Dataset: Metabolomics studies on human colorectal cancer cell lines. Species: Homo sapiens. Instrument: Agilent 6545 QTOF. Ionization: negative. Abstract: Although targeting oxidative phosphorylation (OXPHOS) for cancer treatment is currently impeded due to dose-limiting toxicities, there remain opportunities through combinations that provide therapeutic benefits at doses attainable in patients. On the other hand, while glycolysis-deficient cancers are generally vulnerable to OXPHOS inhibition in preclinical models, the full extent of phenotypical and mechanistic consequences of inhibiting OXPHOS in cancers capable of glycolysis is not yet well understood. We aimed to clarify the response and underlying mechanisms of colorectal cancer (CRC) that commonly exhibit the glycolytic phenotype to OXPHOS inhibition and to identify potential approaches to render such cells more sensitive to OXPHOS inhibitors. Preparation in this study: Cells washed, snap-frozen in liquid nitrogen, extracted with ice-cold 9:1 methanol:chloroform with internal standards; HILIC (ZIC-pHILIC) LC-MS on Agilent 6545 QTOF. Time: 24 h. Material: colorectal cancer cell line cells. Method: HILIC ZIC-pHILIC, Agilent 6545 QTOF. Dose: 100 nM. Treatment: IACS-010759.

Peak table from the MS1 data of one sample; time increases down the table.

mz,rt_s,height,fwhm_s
373.082,659,4.3e3,97
269.978,659,4.3e3,26
1108.042,659,2.1e3,17
195.005,659,2.1e3,53
189.044,660,3.9e3,24
342.025,660,3.3e3,87
192.998,660,7.5e3,24
352.097,660,7.1e3,5
165.090,660,7.1e3,22
289.005,660,4.6e3,18
114.037,660,2.3e3,24
115.034,661,7.2e3,21
221.012,661,6.3e3,20
338.058,661,4.4e3,15
135.031,661,3.8e3,20
221.030,661,3.2e3,20
211.009,661,2.7e3,13
339.038,661,2.6e3,16
287.989,661,2.6e3,26
351.154,662,6.7e3,20
444.996,662,3.7e3,5
436.110,662,3.2e3,8
174.957,662,2.1e3,16
90.027,662,8.6e3,22
90.040,662,4.2e3,24
271.976,662,2.7e3,24
269.999,662,2.4e3,9
197.958,664,2.4e3,138
338.037,665,8.0e3,28
326.034,665,4.1e3,5
261.098,665,2.3e3,24
235.027,665,2.2e3,16
352.097,666,7.2e3,5
245.004,666,3.4e3,89
338.059,667,3.9e3,12
147.060,667,3.9e3,26
192.001,667,2.5e3,25
87.008,667,2.3e3,55
320.011,668,2.1e3,22
416.111,669,4.1e3,6
189.041,669,3.1e3,5
201.087,669,2.1e3,15
239.157,669,3.6e3,11
204.081,669,2.5e3,32
223.039,670,2.9e3,20
325.205,671,3.1e3,23
435.106,671,8.6e3,11
189.076,671,4.5e3,25
102.056,671,2.8e3,29
138.001,673,2.6e3,24
189.093,673,2.3e3,23
494.996,674,2.8e3,5
226.083,675,2.7e3,22
331.001,675,3.0e3,6
283.283,677,2.3e3,42
560.901,679,6.4e3,4
235.033,680,2.6e3,9
239.160,681,2.7e3,7
471.942,682,3.0e3,78
96.979,683,3.5e3,28
326.051,683,2.6e3,50
331.001,684,2.5e3,4
96.990,685,2.1e3,18
102.031,686,2.6e3,19
146.966,687,8.6e3,24
235.037,687,3.1e3,22
95.992,687,2.3e3,55
228.931,687,2.1e3,105
313.930,688,3.7e3,31
146.980,689,3.8e3,26
295.003,690,2.8e3,25
313.952,691,2.1e3,23
174.015,693,3.6e3,18
444.997,693,2.9e3,7
111.015,693,2.2e3,6
325.206,693,2.1e3,5
416.112,694,3.3e3,5
258.941,694,3.2e3,24
116.035,694,2.1e3,26
191.018,694,2.2e3,7
560.900,695,6.8e3,15
147.029,696,2.2e3,38
152.003,697,4.2e3,23
152.017,697,2.1e3,23
215.064,700,2.2e3,16
218.086,702,6.8e3,17
161.061,702,3.4e3,22
218.104,702,3.4e3,14
280.078,702,2.1e3,6
331.001,705,2.9e3,19
303.110,706,2.4e3,26
133.051,706,2.3e3,26
138.019,707,2.4e3,31
213.030,708,5.0e3,25
295.003,708,2.3e3,7
131.090,708,9.8e3,20
131.104,708,4.9e3,22
139.015,709,2.4e3,15
280.072,710,3.5e3,7
111.032,710,9.0e3,25
544.993,710,2.9e3,12
155.024,711,9.7e3,28
161.045,711,6.7e3,24
281.132,711,3.7e3,25
488.962,711,2.8e3,158
303.999,711,2.6e3,13
165.991,711,2.1e3,25
394.998,712,4.7e3,57
409.945,712,3.0e3,27
331.001,712,2.5e3,3
560.900,713,5.8e3,7
301.041,713,2.8e3,18
176.072,713,3.9e3,22
267.160,713,2.8e3,175
176.056,714,7.1e3,23
1049.036,714,4.4e3,26
135.104,714,2.3e3,15
257.078,715,5.7e3,18
416.112,715,4.1e3,19
283.163,715,2.1e3,28
281.111,715,7.1e3,25
150.032,715,6.0e3,26
444.995,715,3.7e3,7
224.023,715,2.8e3,29
213.013,716,1.0e4,24
438.966,716,2.5e3,105
156.011,716,2.2e3,16
257.098,717,2.7e3,22
389.077,717,2.5e3,104
130.054,717,4.2e3,22
603.987,717,2.6e3,6
287.131,717,2.3e3,22
82.030,717,2.2e3,16
247.459,719,2.6e3,5
255.981,719,2.9e3,22
303.999,720,2.9e3,16
190.031,721,7.4e3,314
304.003,721,3.1e3,16
544.992,721,2.7e3,5
744.952,721,2.1e3,76
96.981,721,2.5e3,7
444.997,722,3.5e3,8
326.052,722,2.8e3,7
326.031,723,4.5e3,108
112.028,723,2.7e3,34
379.977,723,2.6e3,28
131.024,724,5.7e3,23
191.022,726,2.1e3,7
435.106,727,6.9e3,39
331.000,727,2.9e3,14
311.189,727,2.9e3,32
173.056,727,3.7e3,22
95.992,727,2.3e3,42
295.003,728,2.4e3,15
560.900,729,6.1e3,20
326.035,729,3.8e3,17
208.045,729,2.2e3,10
253.049,730,3.0e3,22
208.028,731,3.9e3,24
325.204,731,2.7e3,13
258.940,732,3.1e3,30
293.197,732,2.4e3,26
235.025,733,2.1e3,3
147.029,733,4.0e3,28
444.995,733,3.1e3,11
138.000,733,3.1e3,28
140.986,734,3.4e3,25
352.098,736,7.1e3,47
416.112,736,4.2e3,14
233.039,736,2.8e3,28
174.957,737,2.4e3,20
189.035,738,3.4e3,43
169.098,738,3.1e3,52
326.051,738,2.2e3,26
223.170,739,3.0e3,31
191.017,740,2.4e3,41
304.052,740,5.0e3,15
138.019,740,2.2e3,30
357.931,740,2.1e3,53
144.045,742,4.8e3,45
193.036,742,3.4e3,7
144.030,743,5.3e3,20
139.014,743,2.2e3,11
366.021,744,2.5e3,20
215.091,744,2.2e3,27
418.099,744,4.2e3,11
239.158,744,4.0e3,79
189.048,744,2.6e3,5
247.166,744,2.4e3,16
603.987,745,2.6e3,5
194.032,746,2.4e3,5
365.998,746,4.9e3,18
126.020,746,4.0e3,19
61.003,747,3.4e3,25
178.072,747,2.3e3,20
231.043,747,2.3e3,5
154.053,748,2.2e3,70
209.045,748,2.2e3,8
116.071,748,4.7e3,19
194.030,748,3.0e3,6
394.998,749,4.8e3,30
170.080,749,2.8e3,25
116.084,749,2.2e3,20
283.163,750,2.7e3,20
203.067,750,2.4e3,16
60.994,750,5.9e3,24
72.056,750,5.2e3,20
494.992,750,3.1e3,6
193.038,751,4.7e3,11
209.041,751,2.8e3,14
339.086,751,2.6e3,15
193.053,751,2.3e3,12
104.048,752,5.9e3,20
231.022,752,5.6e3,22
84.057,752,9.2e3,21
60.010,752,4.3e3,112
173.098,752,3.6e3,26
231.042,752,2.7e3,14
173.082,753,6.8e3,25
603.987,753,2.7e3,13
320.031,754,7.8e3,26
154.037,754,4.2e3,143
321.012,754,3.1e3,26
293.100,754,3.4e3,15
444.994,754,3.3e3,9
315.081,754,3.2e3,11
168.044,754,2.2e3,28
168.028,756,4.7e3,20
295.003,756,3.0e3,49
208.023,757,2.3e3,17
182.065,757,2.2e3,22
394.997,758,4.4e3,7
494.995,758,3.4e3,3
397.987,758,3.3e3,28
245.004,759,2.6e3,66
1067.046,759,2.2e3,20
331.001,761,3.1e3,34
182.049,761,4.7e3,26
444.998,761,3.1e3,4
120.053,763,5.6e3,38
562.900,763,3.1e3,11
79.958,764,3.1e3,39
187.095,764,2.1e3,5
181.006,765,2.4e3,176
149.049,766,2.8e3,5
174.956,766,2.4e3,25
435.106,767,4.5e3,19
125.005,767,6.0e3,20
189.040,767,5.0e3,24
494.994,768,3.2e3,18
139.015,768,2.4e3,22
298.915,768,2.3e3,7
188.036,769,7.2e3,40
187.061,769,5.0e3,18
112.028,769,2.1e3,43
233.039,770,4.1e3,81
233.020,771,7.1e3,112
326.031,771,4.2e3,71
252.034,772,3.4e3,88
96.990,772,2.5e3,11
389.081,773,2.1e3,7
150.055,773,2.1e3,11
319.076,773,6.7e3,14
322.030,773,5.3e3,20
319.098,773,3.0e3,16
127.026,774,3.9e3,21
320.898,774,2.1e3,7
352.098,775,6.6e3,9
560.899,775,6.2e3,14
189.077,775,5.5e3,20
189.094,775,3.3e3,14
150.040,775,3.0e3,22
149.047,776,4.8e3,21
374.115,776,2.5e3,16
329.118,777,2.3e3,5
149.061,777,2.4e3,25
113.074,778,6.1e3,33
239.158,778,3.5e3,173
164.035,778,2.2e3,73
172.086,779,9.6e3,19
377.047,779,2.7e3,25
204.103,779,2.2e3,28
435.106,779,5.2e3,14
416.112,779,3.8e3,37
155.045,779,2.6e3,20
225.082,781,3.0e3,24
325.205,782,2.4e3,26
158.054,783,4.1e3,26
694.958,783,2.2e3,78
247.457,785,2.8e3,6
96.988,785,2.1e3,5
225.064,786,5.3e3,25
187.097,788,5.3e3,19
394.998,788,4.5e3,28
191.017,788,2.6e3,36
353.101,789,2.2e3,9
113.036,790,5.4e3,17
336.897,790,3.7e3,54
231.106,790,3.6e3,19
151.041,791,9.4e3,22
189.034,791,3.1e3,33
231.087,792,7.0e3,18
326.051,792,3.1e3,34
201.077,792,2.7e3,31
187.114,792,2.4e3,21
154.054,792,2.4e3,17
560.900,793,5.9e3,9
784.149,793,2.8e3,17
295.004,794,2.3e3,11
352.098,796,8.4e3,11
365.998,796,4.7e3,26
366.020,796,2.6e3,24
108.020,796,2.2e3,24
325.205,797,2.7e3,48
122.982,798,3.7e3,88
120.053,799,5.5e3,18
444.996,799,3.8e3,16
215.056,799,2.7e3,21
329.114,800,2.4e3,28
603.988,801,2.9e3,28
247.458,802,2.5e3,8
247.452,802,2.5e3,8
92.026,803,2.4e3,16
156.945,805,2.2e3,10
235.972,807,3.2e3,147
145.050,807,2.1e3,29
418.098,807,4.3e3,11
353.101,807,2.4e3,15
560.900,808,5.7e3,13
258.940,808,3.6e3,62
326.035,809,3.4e3,8
544.991,809,2.6e3,7
331.001,809,2.5e3,6
120.053,811,4.7e3,5
81.046,811,2.3e3,45
179.051,811,8.0e3,22
135.059,811,2.4e3,22
250.978,811,2.4e3,19
295.002,811,2.2e3,16
174.957,812,4.7e3,37
526.039,813,2.8e3,66
135.045,813,4.8e3,24
144.060,813,2.1e3,57
326.031,814,4.5e3,26
235.026,814,2.1e3,35
96.979,815,4.7e3,87
444.996,815,3.2e3,6
189.031,815,3.1e3,8
320.895,815,3.0e3,123
336.898,815,3.6e3,45
154.053,815,2.1e3,9
143.035,816,6.5e3,33
115.934,816,2.9e3,112
170.997,817,6.2e3,173
180.037,817,2.7e3,26
358.879,817,2.2e3,35
235.953,817,6.1e3,175
138.018,818,2.5e3,66
344.040,818,2.3e3,85
352.098,819,8.2e3,13
99.045,819,4.3e3,30
294.903,819,2.9e3,75
310.876,819,2.1e3,77
99.058,820,2.2e3,34
122.968,821,7.8e3,176
435.106,821,4.8e3,23
188.955,821,3.5e3,76
311.188,821,2.9e3,27
204.930,821,2.1e3,158
204.913,821,3.8e3,97
326.051,821,2.9e3,31
244.906,822,2.9e3,89
247.455,822,2.5e3,4
174.957,823,5.5e3,10
394.998,823,4.4e3,71
188.939,823,6.0e3,104
353.101,823,2.3e3,11
477.730,823,2.2e3,45
173.082,824,8.3e3,20
418.099,824,4.1e3,14
156.949,824,2.3e3,13
120.053,825,5.5e3,5
189.076,825,3.3e3,43
373.083,825,3.3e3,41
231.005,826,4.8e3,131
352.098,827,9.2e3,10
132.923,827,5.4e3,139
132.938,827,3.0e3,75
603.987,827,2.6e3,16
234.924,827,2.1e3,41
173.098,828,4.0e3,22
1005.011,828,2.5e3,212
156.945,829,2.4e3,5
300.041,830,3.1e3,27
174.971,832,2.9e3,18
560.900,833,5.8e3,12
562.900,834,3.2e3,7
358.879,834,2.5e3,45
281.003,834,3.8e3,22
160.070,834,2.2e3,22
